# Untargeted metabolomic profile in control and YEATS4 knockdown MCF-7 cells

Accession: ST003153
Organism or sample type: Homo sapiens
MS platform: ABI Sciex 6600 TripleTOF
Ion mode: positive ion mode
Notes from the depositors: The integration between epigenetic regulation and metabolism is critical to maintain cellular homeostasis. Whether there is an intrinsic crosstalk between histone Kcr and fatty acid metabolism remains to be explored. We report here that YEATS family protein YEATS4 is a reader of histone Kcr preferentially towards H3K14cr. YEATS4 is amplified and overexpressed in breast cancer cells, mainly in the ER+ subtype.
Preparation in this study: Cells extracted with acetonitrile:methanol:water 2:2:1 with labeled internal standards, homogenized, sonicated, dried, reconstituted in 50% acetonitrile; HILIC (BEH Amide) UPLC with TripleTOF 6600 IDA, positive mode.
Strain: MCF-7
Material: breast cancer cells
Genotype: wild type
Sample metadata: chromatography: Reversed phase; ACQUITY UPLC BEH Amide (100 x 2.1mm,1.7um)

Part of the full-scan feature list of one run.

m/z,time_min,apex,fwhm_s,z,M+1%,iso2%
985.087,7.56,2.9e3,2,-,-,-
1008.121,7.56,2.8e3,3,1,45,-
292.996,7.56,2.3e3,4,-,-,-
944.151,7.56,2.0e3,4,-,-,-
625.184,7.56,1.5e3,4,-,-,-
97.032,7.56,1.3e3,5,-,-,-
120.107,7.57,2.6e3,5,-,-,-
969.201,7.57,1.9e3,4,-,-,-
518.276,7.57,1.6e3,5,-,-,-
991.184,7.57,1.3e3,2,-,-,-
399.363,7.57,1.3e3,12,-,-,-
338.089,7.58,5.8e3,5,-,-,-
537.185,7.58,2.2e3,6,1,56,-
587.245,7.59,3.0e3,3,-,-,-
1151.242,7.59,2.6e3,4,-,-,-
611.129,7.60,5.5e3,16,-,-,-
360.049,7.60,4.3e3,3,-,-,-
710.224,7.60,3.4e3,4,1,64,-
196.959,7.60,1.3e3,11,-,-,-
332.090,7.60,1.3e3,8,-,-,-
222.038,7.61,7.1e3,4,-,-,-
353.141,7.61,4.0e3,4,-,-,-
342.030,7.61,3.4e3,8,-,-,-
339.122,7.61,3.1e3,12,-,-,-
543.115,7.61,3.1e3,5,-,-,-
250.999,7.61,2.4e3,7,-,-,-
824.172,7.61,1.4e3,3,-,-,-
962.435,7.62,2.8e3,4,-,-,-
430.056,7.62,1.9e3,23,-,-,-
1032.508,7.62,1.7e3,4,-,-,-
364.720,7.62,1.7e3,9,-,-,-
266.076,7.62,1.7e3,5,-,-,-
364.081,7.63,5.3e3,13,-,-,-
532.159,7.63,3.1e3,13,-,-,-
152.064,7.63,2.0e3,4,-,-,-
518.151,7.63,1.8e3,8,-,-,-
503.082,7.63,1.7e3,7,-,-,-
118.924,7.63,1.7e3,6,-,-,-
87.102,7.63,1.7e3,13,-,-,-
222.036,7.64,8.4e3,13,-,-,-
399.158,7.64,6.2e3,11,-,-,-
487.123,7.64,3.3e3,13,-,-,-
572.210,7.64,2.1e3,13,-,-,-
228.090,7.64,2.0e3,13,-,-,-
816.192,7.64,1.7e3,11,-,-,-
601.067,7.64,1.7e3,12,-,-,-
146.986,7.65,6.3e3,8,-,-,-
335.079,7.65,2.2e3,6,-,-,-
592.182,7.65,2.0e3,4,-,-,-
336.155,7.65,1.6e3,7,-,-,-
245.063,7.65,1.5e3,5,-,-,-
294.592,7.65,1.3e3,12,-,-,-
758.251,7.65,1.3e3,5,-,-,-
934.410,7.65,1.3e3,4,-,-,-
509.101,7.65,1.3e3,7,-,-,-
366.035,7.66,5.3e3,11,-,-,-
586.157,7.66,5.0e3,2,-,-,-
353.136,7.66,4.2e3,5,-,-,-
187.087,7.66,3.6e3,16,-,-,-
789.214,7.66,3.1e3,2,-,-,-
606.138,7.66,3.1e3,4,-,-,-
234.918,7.66,1.8e3,7,-,-,-
684.234,7.66,1.8e3,5,-,-,-
794.211,7.66,1.8e3,11,-,-,-
102.096,7.66,1.5e3,10,-,-,-
666.159,7.66,1.3e3,4,-,-,-
282.054,7.67,6.4e3,11,-,-,-
320.010,7.67,5.1e3,12,-,-,-
487.115,7.67,3.6e3,8,-,-,-
371.333,7.67,3.0e3,8,-,-,-
71.075,7.67,2.9e3,7,-,-,-
184.925,7.67,2.8e3,11,-,-,-
120.105,7.67,2.2e3,16,-,-,-
158.955,7.67,2.0e3,7,-,-,-
243.085,7.67,1.3e3,9,-,-,-
198.095,7.67,1.3e3,5,-,-,-
370.162,7.68,2.6e3,13,-,-,-
266.073,7.68,2.2e3,11,-,-,-
767.225,7.68,1.9e3,6,-,-,-
397.183,7.68,1.6e3,11,-,-,-
451.039,7.68,1.3e3,9,-,-,-
118.922,7.68,1.3e3,4,-,-,-
104.110,7.69,1.2e4,15,1,11,-
80.976,7.69,8.4e3,9,-,-,-
264.062,7.69,7.1e3,5,-,-,-
446.102,7.69,5.2e3,4,1,34,-
295.070,7.69,5.0e3,3,-,-,-
386.719,7.69,2.5e3,4,-,-,-
811.841,7.69,2.5e3,3,-,-,-
283.055,7.69,2.1e3,4,-,-,-
333.077,7.69,1.8e3,12,-,-,-
676.364,7.69,1.8e3,3,-,-,-
329.023,7.69,1.8e3,5,-,-,-
748.332,7.69,1.7e3,3,-,-,-
372.334,7.69,1.4e3,11,-,-,-
607.196,7.70,8.9e3,2,-,-,-
342.033,7.70,4.4e3,11,-,-,-
665.148,7.70,4.3e3,27,-,-,-
812.247,7.70,2.4e3,4,-,-,-
592.189,7.70,2.2e3,6,-,-,-
811.439,7.70,1.7e3,4,-,-,-
438.726,7.71,1.0e4,2,2,37,-
261.047,7.71,6.0e3,4,-,-,-
876.446,7.71,4.3e3,2,1,43,-
555.177,7.71,3.2e3,5,-,-,-
349.086,7.71,3.0e3,16,1,30,-
563.980,7.71,1.3e3,5,-,-,-
183.522,7.72,1.4e4,26,-,-,-
1075.055,7.72,5.9e3,3,2,77,-
417.990,7.72,4.7e3,10,-,-,-
237.207,7.72,3.6e3,11,-,-,-
126.007,7.72,2.4e3,16,-,-,-
733.301,7.72,1.3e3,3,-,-,-
531.157,7.73,1.2e4,14,-,-,-
264.058,7.73,8.9e3,6,-,-,-
284.041,7.73,3.3e3,6,-,-,-
708.284,7.73,2.3e3,8,-,-,-
538.190,7.73,1.5e3,18,-,-,-
391.300,7.73,1.3e3,10,-,-,-
282.051,7.74,1.1e4,14,-,-,-
207.068,7.74,3.3e3,13,-,-,-
536.188,7.74,2.7e3,17,-,-,-
451.161,7.74,2.3e3,11,-,-,-
509.106,7.74,1.4e3,5,-,-,-
406.161,7.75,6.0e3,3,-,-,-
843.800,7.75,3.3e3,3,-,-,-
284.045,7.75,3.2e3,5,-,-,-
130.055,7.75,2.2e3,6,-,-,-
715.895,7.75,2.0e3,2,2,66,-
666.151,7.75,2.0e3,5,-,-,-
244.049,7.75,1.9e3,9,-,-,-
176.968,7.75,1.6e3,4,-,-,-
654.212,7.76,1.3e4,3,-,-,-
429.057,7.76,6.8e3,23,-,-,-
645.158,7.76,3.2e3,9,1,50,-
450.036,7.76,3.0e3,14,-,-,-
633.110,7.76,2.4e3,6,-,-,-
349.091,7.76,2.3e3,6,-,-,-
353.141,7.76,2.2e3,4,-,-,-
244.052,7.76,1.5e3,4,-,-,-
657.220,7.76,1.4e3,3,-,-,-
1184.846,7.76,1.4e3,5,-,-,-
847.218,7.76,1.4e3,5,-,-,-
224.086,7.77,2.5e3,35,-,-,-
837.292,7.77,2.0e3,4,-,-,-
730.268,7.77,1.4e3,5,-,-,-
504.304,7.77,1.4e3,14,-,-,-
402.015,7.77,1.4e3,4,-,-,-
513.158,7.77,1.3e3,8,-,-,-
506.034,7.77,1.3e3,11,-,-,-
1054.425,7.78,6.5e3,9,-,-,-
1015.719,7.78,2.7e3,4,-,-,-
250.996,7.78,2.2e3,5,-,-,-
1015.860,7.78,2.0e3,6,-,-,-
973.256,7.78,1.8e3,6,-,-,-
1058.432,7.78,1.8e3,4,-,-,-
583.175,7.78,1.3e3,8,-,-,-
1058.636,7.78,1.3e3,5,-,-,-
1054.232,7.79,1.4e4,6,-,-,-
1053.629,7.79,9.4e3,6,-,-,-
532.164,7.79,3.3e3,4,-,-,-
916.213,7.79,2.7e3,3,-,-,-
1053.424,7.79,2.5e3,8,-,-,-
83.013,7.79,2.2e3,27,-,-,-
169.141,7.79,1.7e3,4,-,-,-
1058.218,7.79,1.6e3,8,-,-,-
689.236,7.79,1.5e3,7,-,-,-
758.247,7.79,1.3e3,4,-,-,-
1053.828,7.80,1.2e4,7,1,33,-
878.356,7.80,8.5e3,4,3,106,-
372.561,7.80,7.3e3,4,-,-,-
878.194,7.80,5.4e3,2,3,204,-
927.199,7.80,3.3e3,2,-,-,-
766.098,7.80,2.3e3,5,-,-,-
582.189,7.80,2.1e3,6,-,-,-
291.600,7.80,2.1e3,4,-,-,-
712.124,7.80,1.7e3,2,-,-,-
583.184,7.80,1.7e3,7,-,-,-
604.049,7.80,1.6e3,5,-,-,-
622.064,7.80,1.6e3,6,-,-,-
640.074,7.80,1.6e3,2,-,-,-
406.028,7.80,1.3e3,3,-,-,-
946.110,7.80,1.3e3,2,-,-,-
625.713,7.81,1.3e3,4,-,-,-
308.596,7.82,1.1e4,4,-,-,-
651.131,7.82,8.2e3,6,1,32,20
355.087,7.82,7.8e3,3,-,-,-
298.580,7.82,7.2e3,4,-,-,-
538.147,7.82,7.1e3,2,1,21,-
326.070,7.82,5.9e3,6,-,-,-
667.109,7.82,5.7e3,2,-,-,-
275.579,7.82,5.5e3,4,2,23,-
204.161,7.82,4.4e3,7,-,-,-
749.115,7.82,4.3e3,6,1,33,-
242.572,7.82,3.9e3,2,-,-,-
684.282,7.82,2.6e3,4,-,-,-
381.103,7.82,2.1e3,2,-,-,-
1076.279,7.82,2.1e3,2,1,55,-
799.276,7.82,2.0e3,4,-,-,-
274.114,7.82,1.5e3,4,-,-,-
669.107,7.83,7.5e3,6,1,49,53
995.852,7.83,4.4e3,2,-,-,-
568.160,7.83,2.5e3,13,1,44,-
1001.192,7.83,2.1e3,4,3,113,-
353.136,7.83,2.0e3,5,-,-,-
647.182,7.83,2.0e3,4,-,-,-
1057.698,7.83,1.7e3,2,-,-,-
938.506,7.83,1.4e3,4,-,-,-
177.039,7.83,1.3e3,9,-,-,-
815.476,7.83,1.3e3,4,-,-,-
1054.024,7.84,1.2e4,6,-,-,-
645.321,7.84,6.0e3,2,-,-,-
578.009,7.84,2.9e3,2,-,-,-
688.081,7.84,2.3e3,4,-,-,-
565.162,7.84,2.0e3,19,-,-,-
834.205,7.84,1.8e3,7,-,-,-
1006.491,7.84,1.5e3,4,-,-,-
673.121,7.84,1.3e3,9,-,-,-
878.522,7.85,7.6e3,3,-,-,-
818.242,7.85,5.7e3,6,1,43,32
612.158,7.85,3.2e3,2,-,-,-
663.714,7.85,2.8e3,3,-,-,-
666.150,7.85,1.3e3,4,-,-,-
404.042,7.86,3.8e3,16,-,-,-
179.053,7.86,3.7e3,16,-,-,-
310.100,7.86,2.5e3,19,-,-,-
840.232,7.86,2.4e3,4,-,-,-
551.152,7.86,1.9e3,7,-,-,-
638.168,7.86,1.6e3,5,-,-,-
891.466,7.86,1.3e3,3,-,-,-
601.363,7.87,8.6e3,6,1,41,-
915.220,7.87,7.2e3,2,-,-,-
1094.567,7.87,2.4e3,5,-,-,-
330.085,7.87,2.3e3,2,-,-,-
657.148,7.87,1.9e3,10,-,-,-
579.200,7.87,1.7e3,2,-,-,-
1058.423,7.87,1.5e3,14,-,-,-
835.214,7.87,1.3e3,5,-,-,-
849.474,7.88,9.6e3,3,-,-,-
956.034,7.88,8.6e3,2,-,-,-
955.286,7.88,6.8e3,5,-,-,-
1092.183,7.88,6.7e3,2,-,-,-
1091.748,7.88,3.1e3,2,-,-,-
1094.365,7.88,2.9e3,3,-,-,-
562.336,7.88,2.8e3,3,2,47,-
400.167,7.88,2.5e3,2,-,-,-
169.138,7.88,1.8e3,6,-,-,-
784.433,7.88,1.4e3,11,-,-,-
577.176,7.88,1.3e3,6,-,-,-
394.103,7.89,1.3e4,6,-,-,-
628.372,7.89,7.5e3,4,1,38,-
1073.237,7.89,5.9e3,6,1,48,41
1053.635,7.89,5.3e3,2,-,-,-
1092.322,7.89,4.9e3,3,-,-,-
1091.898,7.89,4.6e3,3,-,-,-
994.050,7.89,4.5e3,2,-,-,-
849.918,7.89,3.1e3,2,-,-,-
662.357,7.89,2.6e3,2,-,-,-
548.110,7.89,1.8e3,5,1,43,-
1000.428,7.89,1.8e3,5,-,-,-
759.123,7.89,1.6e3,3,-,-,-
289.059,7.89,1.3e3,33,-,-,-
814.788,7.90,1.3e4,2,3,114,-
936.018,7.90,3.5e3,2,2,104,-
624.687,7.90,2.3e3,4,3,83,-
450.035,7.90,2.2e3,18,-,-,-
485.144,7.90,1.8e3,5,-,-,-
261.268,7.90,1.4e3,4,-,-,-
537.120,7.91,1.0e4,6,2,38,-
601.358,7.91,9.6e3,10,1,37,15
874.305,7.91,7.3e3,2,2,62,-
1157.411,7.91,7.0e3,2,1,48,-
878.190,7.91,5.2e3,7,-,-,-
941.778,7.91,3.7e3,4,-,-,-
388.125,7.91,2.1e3,4,-,-,-
1135.444,7.91,2.1e3,4,-,-,-
320.008,7.91,2.0e3,16,-,-,-
775.243,7.91,1.8e3,10,1,65,-
941.653,7.92,2.9e3,2,-,-,-
366.037,7.92,2.1e3,10,-,-,-
509.024,7.92,2.0e3,18,-,-,-
629.187,7.92,1.8e3,2,-,-,-
664.144,7.93,1.0e4,24,-,-,-
535.208,7.93,3.5e3,4,-,-,-
958.473,7.93,2.0e3,3,2,139,-
715.407,7.93,1.8e3,3,-,-,-
280.111,7.93,1.5e3,5,-,-,-
344.071,7.93,1.3e3,9,-,-,-
136.935,7.94,3.2e3,13,-,-,-
698.418,7.94,3.2e3,9,1,63,-
245.067,7.94,2.7e3,21,-,-,-
234.918,7.94,2.3e3,5,-,-,-
329.017,7.94,2.2e3,4,-,-,-
1102.506,7.94,2.0e3,3,-,-,-
310.215,7.94,1.9e3,12,-,-,-
778.234,7.94,1.6e3,10,-,-,-
807.797,7.95,8.7e3,3,3,80,-
896.153,7.95,6.2e3,3,3,123,-
824.456,7.95,3.2e3,3,-,-,-
824.232,7.95,2.9e3,2,3,126,-
667.873,7.95,2.9e3,2,-,-,-
742.233,7.95,2.7e3,4,1,42,-
542.093,7.95,1.5e3,9,-,-,-
335.073,7.95,1.4e3,4,-,-,-
243.084,7.95,1.3e3,8,-,-,-
927.509,7.97,8.1e3,2,-,-,-
927.256,7.97,8.0e3,4,-,-,-
1059.726,7.97,3.3e3,3,-,-,-
1059.588,7.97,3.0e3,3,-,-,-
866.267,7.97,2.9e3,3,-,-,-
927.003,7.97,2.7e3,2,-,-,-
1052.364,7.97,2.2e3,3,-,-,-
1059.441,7.97,2.0e3,3,-,-,-
824.349,7.97,2.0e3,3,-,-,-
417.991,7.97,1.3e3,16,-,-,-
508.023,7.98,1.2e4,18,-,-,-
258.120,7.98,9.8e3,24,-,-,-
927.628,7.98,4.6e3,3,-,-,-
771.236,7.98,3.7e3,2,-,-,-
345.097,7.98,2.5e3,12,-,-,-
992.410,7.98,2.3e3,3,-,-,-
233.071,7.98,1.7e3,6,-,-,-
324.070,7.98,1.5e3,11,-,-,-
202.984,7.98,1.4e3,15,-,-,-
286.098,7.99,5.8e3,16,1,25,-
925.076,7.99,4.4e3,3,-,-,-
422.052,7.99,3.2e3,8,-,-,-
932.177,7.99,3.2e3,3,-,-,-
924.679,7.99,2.1e3,3,-,-,-
332.574,7.99,1.6e3,34,-,-,-
556.101,7.99,1.6e3,4,-,-,-
971.293,8.00,9.7e3,3,1,47,-
864.151,8.00,9.7e3,3,-,-,-
972.172,8.00,9.0e3,3,-,-,-
863.592,8.00,8.9e3,4,3,157,-
1110.627,8.00,7.4e3,4,-,-,-
1110.050,8.00,7.4e3,3,-,-,-
1110.482,8.00,7.2e3,3,-,-,-
974.411,8.00,7.0e3,4,-,-,-
1110.767,8.00,6.9e3,3,-,-,-
974.542,8.00,6.4e3,3,-,-,-
1113.330,8.00,4.5e3,2,-,-,-
188.625,8.00,4.0e3,3,-,-,-
974.171,8.00,3.4e3,3,2,157,-
1113.477,8.00,3.4e3,3,-,-,-
864.377,8.00,3.3e3,3,-,-,-
873.548,8.00,3.1e3,4,-,-,-
183.154,8.00,2.8e3,3,-,-,-
1113.767,8.00,2.1e3,3,-,-,-
342.031,8.00,2.1e3,9,-,-,-
502.023,8.00,1.9e3,13,-,-,-
532.160,8.00,1.7e3,11,-,-,-
925.480,8.00,1.5e3,4,-,-,-
358.211,8.00,1.5e3,3,-,-,-
874.565,8.00,1.4e3,3,-,-,-
254.948,8.00,1.4e3,14,-,-,-
972.044,8.01,1.3e4,4,-,-,-
1110.191,8.01,7.2e3,4,-,-,-
777.434,8.01,6.1e3,4,-,-,-
183.524,8.01,4.8e3,6,-,-,-
234.916,8.01,3.5e3,4,-,-,-
999.207,8.01,3.2e3,3,-,-,-
974.794,8.01,3.1e3,3,-,-,-
444.049,8.01,3.0e3,18,-,-,-
1113.617,8.01,2.9e3,3,-,-,-
1110.908,8.01,2.3e3,5,-,-,-
207.066,8.01,2.0e3,10,-,-,-
248.108,8.01,2.0e3,8,-,-,-
1114.051,8.01,1.6e3,4,-,-,-
974.921,8.01,1.3e3,4,-,-,-
1036.893,8.02,9.2e3,3,-,-,-
188.123,8.02,9.1e3,4,-,-,-
681.373,8.02,8.9e3,3,2,83,-
526.315,8.02,6.7e3,3,-,-,-
701.084,8.02,6.3e3,3,3,161,-
526.066,8.02,4.2e3,3,-,-,-
1018.051,8.02,4.0e3,3,2,64,-
1018.298,8.02,3.7e3,4,-,-,-
322.093,8.02,1.7e3,6,-,-,-
1074.245,8.02,1.4e3,4,-,-,-
681.626,8.03,1.1e4,3,-,-,-
158.956,8.03,4.8e3,7,-,-,-
908.163,8.03,3.1e3,3,-,-,-
162.117,8.03,2.9e3,9,-,-,-
745.120,8.03,1.7e3,4,-,-,-
304.111,8.03,1.5e3,14,-,-,-
591.130,8.03,1.4e3,26,-,-,-
954.002,8.04,1.2e4,3,-,-,-
953.750,8.04,1.1e4,3,2,94,-
759.006,8.04,4.9e3,2,-,-,-
953.501,8.04,4.4e3,3,-,-,-
530.004,8.04,2.7e3,13,-,-,-
332.578,8.04,1.7e3,10,-,-,-
177.963,8.04,1.6e3,15,-,-,-
991.274,8.05,7.7e3,3,-,-,-
991.026,8.05,5.2e3,4,1,58,-
954.502,8.05,4.4e3,3,-,-,-
820.702,8.05,3.6e3,3,-,-,-
484.994,8.05,2.8e3,14,-,-,-
179.055,8.05,2.8e3,12,-,-,-
